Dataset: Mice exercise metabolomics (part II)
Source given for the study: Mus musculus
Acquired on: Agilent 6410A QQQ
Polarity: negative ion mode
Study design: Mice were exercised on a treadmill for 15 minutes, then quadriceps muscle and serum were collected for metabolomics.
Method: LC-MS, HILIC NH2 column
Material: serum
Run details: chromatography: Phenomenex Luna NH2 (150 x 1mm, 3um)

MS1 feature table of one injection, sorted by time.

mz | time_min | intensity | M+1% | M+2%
234.008 | 28.88 | 8.5e2 | - | -
250.986 | 28.90 | 1.3e3 | - | -
155.953 | 28.90 | 1.1e3 | - | -
366.891 | 28.90 | 9.9e2 | - | -
230.991 | 28.90 | 9.7e2 | - | -
341.038 | 28.90 | 8.2e2 | - | -
503.281 | 28.90 | 7.8e2 | - | -
255.827 | 28.91 | 1.7e3 | - | -
143.113 | 28.91 | 1.6e3 | - | -
330.979 | 28.91 | 1.1e3 | - | -
274.056 | 28.93 | 1.8e3 | - | -
271.091 | 28.93 | 1.3e3 | - | -
314.910 | 28.93 | 1.2e3 | - | -
195.910 | 28.93 | 1.0e3 | - | -
489.278 | 28.93 | 9.2e2 | - | -
311.911 | 28.93 | 8.7e2 | - | -
253.023 | 28.95 | 1.5e3 | - | -
275.114 | 28.95 | 9.9e2 | - | -
286.108 | 28.95 | 7.4e2 | - | -
329.100 | 28.96 | 1.2e3 | - | -
284.274 | 28.96 | 9.5e2 | - | -
272.889 | 28.98 | 1.5e3 | - | -
115.080 | 28.98 | 1.4e3 | - | -
271.161 | 28.98 | 1.2e3 | - | -
136.896 | 28.98 | 9.1e2 | - | -
262.066 | 28.98 | 8.6e2 | - | -
418.077 | 28.98 | 7.5e2 | - | -
211.066 | 29.00 | 8.3e2 | - | -
177.044 | 29.01 | 1.4e3 | - | -
501.266 | 29.03 | 8.2e2 | - | -
377.088 | 29.03 | 7.9e2 | - | -
310.904 | 29.05 | 1.6e3 | - | -
219.850 | 29.05 | 1.1e3 | - | -
195.038 | 29.06 | 1.0e3 | - | -
199.175 | 29.08 | 1.2e3 | - | -
430.976 | 29.08 | 8.0e2 | - | -
494.972 | 29.10 | 9.2e2 | - | -
330.085 | 29.10 | 8.7e2 | - | -
221.846 | 29.13 | 8.6e2 | - | -
257.822 | 29.15 | 1.4e3 | - | -
197.813 | 29.15 | 1.3e3 | - | -
330.982 | 29.15 | 1.2e3 | - | -
880.023 | 29.15 | 7.9e2 | - | -
174.962 | 29.16 | 1.4e3 | - | -
331.107 | 29.16 | 9.7e2 | - | -
311.915 | 29.16 | 7.9e2 | - | -
345.094 | 29.18 | 1.4e3 | - | -
285.053 | 29.18 | 9.9e2 | - | -
316.066 | 29.20 | 8.5e2 | - | -
649.078 | 29.20 | 8.0e2 | - | -
265.152 | 29.21 | 2.2e3 | - | -
327.026 | 29.21 | 1.2e3 | - | -
174.066 | 29.21 | 9.9e2 | - | -
329.098 | 29.21 | 9.3e2 | - | -
162.843 | 29.23 | 8.5e2 | - | -
195.037 | 29.23 | 8.4e2 | - | -
417.077 | 29.25 | 1.9e3 | - | -
234.006 | 29.28 | 9.8e2 | - | -
297.825 | 29.28 | 8.9e2 | - | -
275.111 | 29.30 | 1.1e3 | - | -
221.844 | 29.30 | 9.5e2 | - | -
487.294 | 29.31 | 1.3e3 | - | -
326.032 | 29.31 | 1.1e3 | - | -
288.070 | 29.31 | 8.1e2 | - | -
270.941 | 29.31 | 7.6e2 | - | -
253.020 | 29.33 | 1.3e3 | - | -
380.981 | 29.33 | 8.6e2 | - | -
334.154 | 29.33 | 7.6e2 | - | -
271.168 | 29.33 | 7.5e2 | - | -
248.048 | 29.35 | 2.2e3 | - | -
234.927 | 29.35 | 2.0e3 | - | -
177.047 | 29.35 | 1.5e3 | - | -
195.042 | 29.35 | 9.9e2 | - | -
250.045 | 29.35 | 8.8e2 | - | -
268.905 | 29.35 | 7.9e2 | - | -
339.038 | 29.36 | 2.1e3 | 21 | 40
292.895 | 29.36 | 1.6e3 | - | -
329.098 | 29.36 | 1.1e3 | - | -
293.182 | 29.36 | 1.0e3 | - | -
180.995 | 29.38 | 8.4e2 | - | -
377.093 | 29.38 | 7.7e2 | - | -
256.242 | 29.40 | 1.5e3 | - | -
271.093 | 29.40 | 9.1e2 | - | -
259.822 | 29.40 | 8.1e2 | - | -
241.226 | 29.40 | 7.8e2 | - | -
958.973 | 29.43 | 1.8e3 | - | -
199.173 | 29.43 | 1.3e3 | - | -
297.824 | 29.43 | 8.6e2 | - | -
310.908 | 29.45 | 1.4e3 | - | -
262.072 | 29.45 | 8.3e2 | - | -
270.944 | 29.45 | 8.3e2 | - | -
227.206 | 29.46 | 1.9e3 | - | -
115.081 | 29.46 | 1.5e3 | - | -
219.849 | 29.46 | 8.6e2 | - | -
394.981 | 29.46 | 8.0e2 | - | -
209.074 | 29.48 | 1.6e3 | - | -
417.073 | 29.50 | 1.9e3 | - | -
330.980 | 29.50 | 1.2e3 | - | -
59.018 | 29.51 | 1.4e3 | - | -
250.985 | 29.51 | 1.0e3 | - | -
211.936 | 29.55 | 8.8e2 | - | -
341.038 | 29.56 | 8.4e2 | - | -
365.035 | 29.56 | 8.3e2 | - | -
248.052 | 29.58 | 1.5e3 | - | -
327.025 | 29.58 | 1.3e3 | - | -
329.100 | 29.58 | 1.1e3 | - | -
494.974 | 29.58 | 9.4e2 | - | -
487.291 | 29.60 | 1.1e3 | - | -
280.986 | 29.60 | 9.9e2 | - | -
271.089 | 29.60 | 9.6e2 | - | -
130.997 | 29.60 | 8.4e2 | - | -
199.807 | 29.60 | 8.3e2 | - | -
310.904 | 29.61 | 1.2e3 | - | -
230.988 | 29.61 | 1.1e3 | - | -
332.921 | 29.63 | 9.3e2 | - | -
263.060 | 29.65 | 1.9e3 | - | -
214.918 | 29.65 | 9.8e2 | - | -
259.925 | 29.65 | 8.0e2 | - | -
290.908 | 29.65 | 7.9e2 | - | -
174.065 | 29.66 | 1.1e3 | - | -
121.036 | 29.66 | 9.4e2 | - | -
316.070 | 29.68 | 7.9e2 | - | -
330.084 | 29.70 | 8.1e2 | - | -
250.049 | 29.70 | 8.0e2 | - | -
272.887 | 29.71 | 1.5e3 | - | -
234.006 | 29.71 | 9.3e2 | - | -
330.920 | 29.73 | 1.6e3 | - | -
253.022 | 29.73 | 1.0e3 | - | -
195.038 | 29.73 | 9.7e2 | - | -
444.980 | 29.73 | 9.4e2 | - | -
257.926 | 29.73 | 8.6e2 | - | -
366.893 | 29.75 | 9.7e2 | - | -
337.903 | 29.75 | 8.0e2 | - | -
489.278 | 29.75 | 7.5e2 | - | -
310.906 | 29.76 | 1.1e3 | - | -
271.089 | 29.76 | 1.0e3 | - | -
250.045 | 29.78 | 7.7e2 | - | -
241.222 | 29.80 | 1.1e3 | - | -
174.959 | 29.81 | 1.6e3 | - | -
330.986 | 29.81 | 1.1e3 | - | -
174.066 | 29.81 | 7.9e2 | - | -
316.066 | 29.83 | 9.3e2 | - | -
380.978 | 29.83 | 8.5e2 | - | -
270.941 | 29.83 | 7.4e2 | - | -
417.077 | 29.85 | 1.9e3 | 40 | -
275.113 | 29.85 | 1.0e3 | - | -
219.849 | 29.85 | 9.8e2 | - | -
225.082 | 29.85 | 8.6e2 | - | -
341.036 | 29.85 | 7.9e2 | - | -
212.934 | 29.86 | 8.8e2 | - | -
121.033 | 29.88 | 1.0e3 | - | -
234.927 | 29.90 | 2.3e3 | - | -
209.939 | 29.90 | 1.9e3 | - | -
494.968 | 29.90 | 8.1e2 | - | -
271.160 | 29.90 | 7.8e2 | - | -
265.151 | 29.91 | 1.7e3 | - | -
174.062 | 29.91 | 8.8e2 | - | -
180.994 | 29.93 | 1.0e3 | - | -
644.963 | 29.93 | 9.1e2 | - | -
263.058 | 29.95 | 1.9e3 | - | -
330.085 | 29.95 | 1.1e3 | - | -
332.918 | 29.95 | 1.0e3 | - | -
143.111 | 29.96 | 2.0e3 | - | -
544.969 | 29.96 | 7.7e2 | - | -
259.925 | 29.96 | 7.7e2 | - | -
136.896 | 30.00 | 1.1e3 | - | -
257.930 | 30.00 | 7.9e2 | - | -
594.967 | 30.01 | 1.1e3 | - | -
170.836 | 30.01 | 7.6e2 | - | -
310.906 | 30.03 | 9.6e2 | - | -
366.892 | 30.03 | 9.0e2 | - | -
256.240 | 30.05 | 1.6e3 | - | -
250.985 | 30.05 | 1.0e3 | - | -
192.078 | 30.06 | 8.1e2 | - | -
334.151 | 30.06 | 7.7e2 | - | -
209.071 | 30.08 | 1.6e3 | - | -
327.025 | 30.08 | 1.2e3 | - | -
211.067 | 30.08 | 9.9e2 | - | -
388.135 | 30.08 | 8.5e2 | - | -
241.221 | 30.10 | 9.6e2 | - | -
380.975 | 30.10 | 7.9e2 | - | -
365.035 | 30.10 | 7.8e2 | - | -
341.037 | 30.11 | 1.1e3 | - | -
250.984 | 30.11 | 9.3e2 | - | -
263.063 | 30.13 | 1.7e3 | - | -
339.040 | 30.13 | 1.7e3 | - | -
255.826 | 30.15 | 1.4e3 | - | -
487.290 | 30.15 | 8.6e2 | - | -
292.899 | 30.16 | 1.2e3 | - | -
293.180 | 30.16 | 8.9e2 | - | -
180.998 | 30.18 | 8.0e2 | - | -
276.055 | 30.20 | 7.7e2 | - | -
494.974 | 30.21 | 8.3e2 | - | -
311.913 | 30.21 | 7.6e2 | - | -
256.244 | 30.23 | 1.1e3 | - | -
257.933 | 30.23 | 9.1e2 | - | -
444.982 | 30.23 | 7.4e2 | - | -
256.240 | 30.25 | 1.5e3 | - | -
332.922 | 30.25 | 7.8e2 | - | -
250.988 | 30.26 | 1.1e3 | - | -
195.037 | 30.26 | 1.0e3 | - | -
253.021 | 30.26 | 9.3e2 | - | -
214.919 | 30.28 | 9.7e2 | - | -
289.916 | 30.28 | 8.4e2 | - | -
115.080 | 30.30 | 1.5e3 | - | -
694.959 | 30.30 | 1.0e3 | - | -
330.084 | 30.30 | 8.9e2 | - | -
377.089 | 30.30 | 8.5e2 | - | -
330.923 | 30.31 | 1.7e3 | - | -
235.185 | 30.31 | 1.4e3 | - | -
160.846 | 30.31 | 7.6e2 | - | -
209.071 | 30.33 | 1.6e3 | - | -
225.083 | 30.33 | 9.4e2 | - | -
177.046 | 30.35 | 1.7e3 | - | -
257.927 | 30.35 | 1.2e3 | - | -
366.893 | 30.35 | 7.9e2 | - | -
297.827 | 30.38 | 1.0e3 | - | -
230.989 | 30.40 | 1.2e3 | - | -
331.104 | 30.40 | 7.7e2 | - | -
284.272 | 30.41 | 9.2e2 | - | -
261.134 | 30.41 | 8.9e2 | - | -
155.952 | 30.41 | 8.0e2 | - | -
336.902 | 30.43 | 1.9e3 | 26 | -
806.985 | 30.43 | 9.7e2 | - | -
330.974 | 30.43 | 8.4e2 | - | -
250.046 | 30.45 | 1.0e3 | - | -
211.936 | 30.45 | 9.7e2 | - | -
257.822 | 30.46 | 1.2e3 | - | -
197.812 | 30.50 | 1.5e3 | - | -
230.993 | 30.50 | 8.1e2 | - | -
287.916 | 30.51 | 1.4e3 | - | -
275.111 | 30.51 | 1.2e3 | - | -
129.096 | 30.53 | 9.8e2 | - | -
487.286 | 30.55 | 8.5e2 | - | -
256.242 | 30.56 | 1.4e3 | - | -
310.906 | 30.56 | 1.1e3 | - | -
136.940 | 30.58 | 1.7e3 | - | -
263.058 | 30.58 | 1.5e3 | - | -
196.907 | 30.58 | 1.1e3 | - | -
286.108 | 30.58 | 7.4e2 | - | -
235.188 | 30.60 | 1.1e3 | - | -
255.830 | 30.60 | 1.1e3 | - | -
195.039 | 30.60 | 1.0e3 | - | -
744.954 | 30.61 | 1.1e3 | - | -
292.895 | 30.63 | 1.4e3 | - | -
271.090 | 30.63 | 1.2e3 | - | -
364.896 | 30.63 | 1.1e3 | - | -
388.136 | 30.63 | 7.9e2 | - | -
171.142 | 30.65 | 2.1e3 | - | -
180.995 | 30.65 | 8.6e2 | - | -
288.073 | 30.66 | 9.8e2 | - | -
396.867 | 30.66 | 8.1e2 | - | -
380.982 | 30.66 | 7.5e2 | - | -
253.020 | 30.70 | 8.3e2 | - | -
197.810 | 30.71 | 1.3e3 | - | -
316.065 | 30.71 | 8.3e2 | - | -
271.161 | 30.71 | 8.1e2 | - | -
173.962 | 30.73 | 1.1e3 | - | -
289.912 | 30.73 | 7.4e2 | - | -
195.815 | 30.75 | 1.2e3 | - | -
230.989 | 30.76 | 8.1e2 | - | -
174.065 | 30.78 | 7.9e2 | - | -
143.111 | 30.80 | 2.2e3 | - | -
248.050 | 30.80 | 2.1e3 | - | -
364.892 | 30.80 | 1.4e3 | - | -
265.152 | 30.80 | 1.2e3 | - | -
329.095 | 30.80 | 1.1e3 | - | -
806.991 | 30.80 | 1.0e3 | - | -
136.896 | 30.80 | 8.1e2 | - | -
225.086 | 30.80 | 7.7e2 | - | -
290.910 | 30.80 | 7.6e2 | - | -
265.149 | 30.81 | 1.2e3 | - | -
257.931 | 30.81 | 9.0e2 | - | -
330.926 | 30.83 | 1.4e3 | - | -
312.911 | 30.85 | 2.2e3 | - | -
225.083 | 30.85 | 9.2e2 | - | -
280.991 | 30.85 | 8.2e2 | - | -
330.922 | 30.86 | 1.9e3 | - | -
209.938 | 30.86 | 1.8e3 | - | -
227.205 | 30.86 | 1.6e3 | - | -
293.180 | 30.86 | 8.4e2 | - | -
255.825 | 30.88 | 1.1e3 | - | -
214.917 | 30.88 | 9.7e2 | - | -
257.927 | 30.88 | 9.3e2 | - | -
195.041 | 30.88 | 8.6e2 | - | -
233.930 | 30.90 | 2.0e3 | - | -
257.823 | 30.90 | 9.9e2 | - | -
230.989 | 30.90 | 9.3e2 | - | -
287.917 | 30.91 | 1.3e3 | - | -
276.054 | 30.93 | 7.9e2 | - | -
316.068 | 30.95 | 9.0e2 | - | -
235.187 | 30.96 | 1.0e3 | - | -
332.921 | 30.96 | 8.4e2 | - | -
331.106 | 30.96 | 8.0e2 | - | -
285.051 | 30.96 | 7.7e2 | - | -
287.914 | 30.98 | 1.4e3 | - | -
292.891 | 30.98 | 1.3e3 | - | -
314.909 | 30.98 | 1.1e3 | - | -
649.078 | 30.98 | 7.8e2 | - | -
230.993 | 31.00 | 8.8e2 | - | -
197.810 | 31.01 | 1.4e3 | - | -
253.021 | 31.01 | 1.1e3 | - | -
270.942 | 31.01 | 8.2e2 | - | -
250.047 | 31.03 | 1.1e3 | - | -
286.111 | 31.03 | 9.4e2 | - | -
280.985 | 31.03 | 8.6e2 | - | -
174.062 | 31.03 | 7.9e2 | - | -
177.043 | 31.05 | 1.6e3 | - | -
1031.979 | 31.06 | 8.5e2 | - | -
330.979 | 31.08 | 1.1e3 | - | -
136.940 | 31.10 | 1.7e3 | - | -
330.085 | 31.11 | 1.1e3 | - | -
130.996 | 31.13 | 1.2e3 | - | -
310.905 | 31.13 | 1.1e3 | - | -
230.990 | 31.13 | 1.0e3 | - | -
325.027 | 31.15 | 1.9e3 | - | -
129.096 | 31.16 | 1.1e3 | - | -
272.889 | 31.16 | 1.0e3 | - | -
365.033 | 31.18 | 8.1e2 | - | -
326.032 | 31.20 | 1.2e3 | - | -
136.894 | 31.20 | 8.3e2 | - | -
59.017 | 31.21 | 1.4e3 | - | -
121.033 | 31.21 | 1.1e3 | - | -
275.111 | 31.21 | 9.3e2 | - | -
705.994 | 31.23 | 8.5e2 | - | -
253.020 | 31.25 | 1.2e3 | - | -
272.886 | 31.25 | 1.1e3 | - | -
418.079 | 31.25 | 8.0e2 | - | -
855.980 | 31.25 | 7.5e2 | - | -
345.096 | 31.28 | 1.3e3 | - | -
331.104 | 31.28 | 8.4e2 | - | -
644.962 | 31.30 | 9.3e2 | - | -
219.851 | 31.31 | 7.6e2 | - | -
271.161 | 31.33 | 8.4e2 | - | -
327.023 | 31.35 | 1.1e3 | - | -
286.106 | 31.35 | 8.5e2 | - | -
330.980 | 31.36 | 8.2e2 | - | -
199.809 | 31.36 | 8.1e2 | - | -
230.994 | 31.38 | 1.0e3 | - | -
115.079 | 31.40 | 1.8e3 | - | -
196.908 | 31.40 | 9.4e2 | - | -
136.896 | 31.40 | 7.4e2 | - | -
274.055 | 31.43 | 1.9e3 | - | -
162.841 | 31.43 | 8.0e2 | - | -
211.067 | 31.43 | 8.0e2 | - | -
265.153 | 31.45 | 1.1e3 | - | -
253.020 | 31.45 | 8.6e2 | - | -
192.073 | 31.45 | 7.8e2 | - | -
312.914 | 31.46 | 1.6e3 | - | -
180.993 | 31.46 | 8.5e2 | - | -
250.046 | 31.48 | 1.1e3 | - | -
155.950 | 31.48 | 8.0e2 | - | -
195.815 | 31.50 | 1.3e3 | - | -
286.108 | 31.51 | 9.4e2 | - | -
257.926 | 31.51 | 8.3e2 | - | -
234.926 | 31.53 | 1.8e3 | - | -
435.086 | 31.53 | 7.9e2 | - | -
170.837 | 31.53 | 7.6e2 | - | -
310.905 | 31.55 | 9.6e2 | - | -
209.071 | 31.58 | 1.4e3 | - | -
365.037 | 31.58 | 7.7e2 | - | -
280.989 | 31.58 | 7.4e2 | - | -
339.038 | 31.60 | 1.8e3 | - | -
177.045 | 31.60 | 1.5e3 | - | -
199.171 | 31.60 | 9.1e2 | - | -
209.938 | 31.61 | 2.1e3 | - | -
173.961 | 31.61 | 1.3e3 | - | -
195.037 | 31.61 | 9.7e2 | - | -
233.927 | 31.63 | 2.1e3 | - | -
262.065 | 31.63 | 7.6e2 | - | -
345.093 | 31.66 | 1.3e3 | - | -
330.975 | 31.66 | 8.9e2 | - | -
272.889 | 31.66 | 7.9e2 | - | -
197.811 | 31.68 | 1.8e3 | - | -
352.858 | 31.68 | 8.4e2 | - | -
199.809 | 31.68 | 8.2e2 | - | -
261.132 | 31.68 | 7.9e2 | - | -
366.889 | 31.68 | 7.7e2 | - | -
256.239 | 31.70 | 1.3e3 | - | -
265.151 | 31.70 | 1.2e3 | - | -
195.812 | 31.70 | 1.1e3 | - | -
198.960 | 31.70 | 7.7e2 | - | -
180.993 | 31.71 | 9.7e2 | - | -
341.037 | 31.73 | 8.8e2 | - | -
136.939 | 31.75 | 1.4e3 | - | -
327.025 | 31.75 | 1.0e3 | - | -
345.090 | 31.78 | 1.2e3 | - | -
160.845 | 31.80 | 8.0e2 | - | -
250.982 | 31.83 | 1.1e3 | - | -
330.980 | 31.83 | 9.3e2 | - | -
331.098 | 31.83 | 8.3e2 | - | -
235.185 | 31.85 | 1.3e3 | - | -
227.202 | 31.85 | 1.3e3 | - | -
250.044 | 31.85 | 9.7e2 | - | -
253.022 | 31.85 | 7.4e2 | - | -
171.142 | 31.86 | 2.1e3 | - | -
211.068 | 31.86 | 9.8e2 | - | -
326.035 | 31.86 | 8.7e2 | - | -
195.814 | 31.88 | 1.2e3 | - | -
271.086 | 31.88 | 1.1e3 | - | -
